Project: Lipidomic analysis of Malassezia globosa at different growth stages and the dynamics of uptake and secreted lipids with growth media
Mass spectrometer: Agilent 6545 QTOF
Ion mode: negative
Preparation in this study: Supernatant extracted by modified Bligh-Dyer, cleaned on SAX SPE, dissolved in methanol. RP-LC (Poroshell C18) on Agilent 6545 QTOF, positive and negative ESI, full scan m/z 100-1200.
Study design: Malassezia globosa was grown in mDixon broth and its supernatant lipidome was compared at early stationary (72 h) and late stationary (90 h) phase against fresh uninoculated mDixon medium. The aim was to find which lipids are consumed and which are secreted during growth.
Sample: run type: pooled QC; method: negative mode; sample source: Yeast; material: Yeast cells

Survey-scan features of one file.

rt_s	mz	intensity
163	225.795	1.1e3
163	295.229	1.2e3
164	298.240	1.5e3
164	293.214	1.3e3
166	116.025	1.4e3
167	221.024	1.3e3
170	107.025	1.5e3
172	463.288	3.3e3
172	533.275	1.7e3
172	861.551	1.2e3
172	421.228	1.1e3
172	718.528	1.1e3
173	384.256	3.1e3
173	311.169	2.8e3
173	339.201	2.2e3
173	420.324	1.6e3
173	293.179	1.5e3
173	535.290	1.2e3
173	507.296	2.0e3
173	297.245	1.8e3
173	269.213	1.4e3
173	580.123	1.3e3
173	533.294	1.2e3
173	506.300	1.2e3
173	362.238	1.5e3
173	487.270	1.3e3
174	582.121	1.4e3
176	249.021	1.1e3
177	130.997	1.1e3
178	219.030	1.2e3
179	176.020	1.3e3
179	221.024	1.1e3
180	797.559	1.1e3
181	107.025	1.8e3
181	361.259	1.8e3
181	421.233	1.0e3
182	182.989	1.0e3
183	119.025	1.4e3
183	369.278	2.0e3
184	854.580	2.1e3
185	342.267	1.5e3
185	160.008	1.0e3
186	132.013	1.8e3
186	175.022	1.0e3
188	174.828	1.8e3
188	223.798	1.5e3
188	433.298	1.4e3
188	165.041	1.4e3
189	251.148	1.4e3
189	179.013	1.1e3
190	155.874	1.2e3
191	339.201	3.1e3
192	257.213	1.9e3
192	157.016	1.6e3
194	140.025	1.1e3
194	248.025	1.5e3
196	177.016	1.1e3
197	297.244	2.7e3
197	269.214	1.1e3
198	246.026	1.1e3
198	387.274	1.0e3
199	324.256	3.4e3
200	220.028	1.1e3
201	337.206	1.2e3
201	119.025	1.1e3
201	146.966	1.1e3
203	295.229	1.9e3
204	155.874	1.2e3
205	221.800	1.2e3
206	421.297	2.4e3
206	175.003	1.1e3
206	375.292	1.4e3
206	130.996	1.8e3
207	107.025	1.3e3
207	138.860	1.1e3
207	109.041	1.8e3
207	174.828	1.6e3
208	132.013	1.8e3
209	169.834	2.2e3
209	160.008	1.1e3
210	395.294	1.1e3
211	201.023	1.4e3
214	368.281	1.6e3
216	435.313	2.7e3
216	176.020	1.4e3
219	249.022	1.0e3
219	362.272	2.5e3
220	363.275	1.4e3
221	171.832	1.4e3
222	155.874	1.3e3
223	105.017	1.3e3
223	219.029	1.3e3
224	380.244	1.8e3
224	370.214	1.0e3
225	356.263	3.3e3
225	338.252	2.8e3
225	311.169	2.7e3
225	426.266	2.5e3
225	268.266	1.8e3
225	399.273	1.6e3
225	139.007	1.5e3
225	293.178	1.3e3
225	400.270	2.5e3
225	426.248	2.0e3
225	647.501	1.8e3
225	313.293	1.3e3
225	425.269	1.2e3
225	104.997	1.2e3
225	337.257	1.1e3
225	348.232	2.6e3
225	397.233	1.9e3
225	355.267	1.2e3
225	427.252	1.1e3
226	325.185	3.3e3
226	375.251	2.8e3
226	473.098	1.8e3
226	565.301	1.4e3
226	475.095	2.3e3
226	339.201	2.3e3
227	451.308	2.7e3
227	376.254	1.1e3
229	168.836	2.2e3
229	249.021	1.1e3
229	107.025	1.2e3
233	177.017	1.2e3
233	247.023	1.2e3
233	129.021	1.1e3
233	295.229	1.7e3
233	220.027	1.1e3
239	249.020	1.3e3
240	879.612	1.5e3
242	299.260	1.3e3
242	146.965	1.2e3
243	116.025	1.7e3
244	172.830	3.0e3
244	473.284	2.4e3
244	248.024	1.2e3
246	387.238	1.6e3
246	385.241	2.0e3
247	386.242	1.3e3
247	297.225	1.9e3
247	384.244	1.8e3
247	225.223	1.2e3
247	428.251	1.1e3
248	343.231	1.5e3
248	246.027	1.2e3
249	130.000	1.2e3
249	107.025	1.4e3
251	132.013	1.8e3
251	362.272	1.1e3
253	315.256	2.4e3
254	426.287	2.3e3
254	406.259	1.5e3
254	146.964	1.0e3
255	374.248	1.5e3
255	677.550	2.7e3
255	401.267	2.6e3
255	364.268	2.1e3
255	501.110	1.4e3
255	699.533	1.4e3
255	294.281	1.2e3
255	425.289	1.0e3
256	382.279	2.4e3
256	339.201	1.7e3
256	499.112	1.5e3
256	452.283	1.2e3
256	339.309	1.1e3
256	423.249	1.4e3
256	269.213	1.4e3
259	359.281	1.2e3
259	221.024	1.2e3
260	119.025	1.4e3
261	218.032	1.3e3
263	116.025	1.6e3
263	155.874	1.2e3
263	121.041	1.1e3
265	175.021	1.2e3
265	247.024	1.1e3
271	157.871	1.1e3
272	220.027	1.0e3
274	116.025	1.3e3
275	175.021	1.3e3
279	248.024	1.3e3
282	201.023	1.4e3
283	167.836	2.0e3
283	174.024	1.3e3
286	182.989	1.3e3
287	125.900	2.8e3
288	157.872	1.1e3
291	105.017	1.6e3
291	221.800	1.1e3
291	219.030	1.1e3
293	174.007	1.2e3
295	177.017	1.3e3
298	109.041	1.5e3
299	838.585	1.9e3
299	352.287	3.2e3
299	112.007	1.2e3
299	119.025	1.1e3
300	414.304	1.4e3
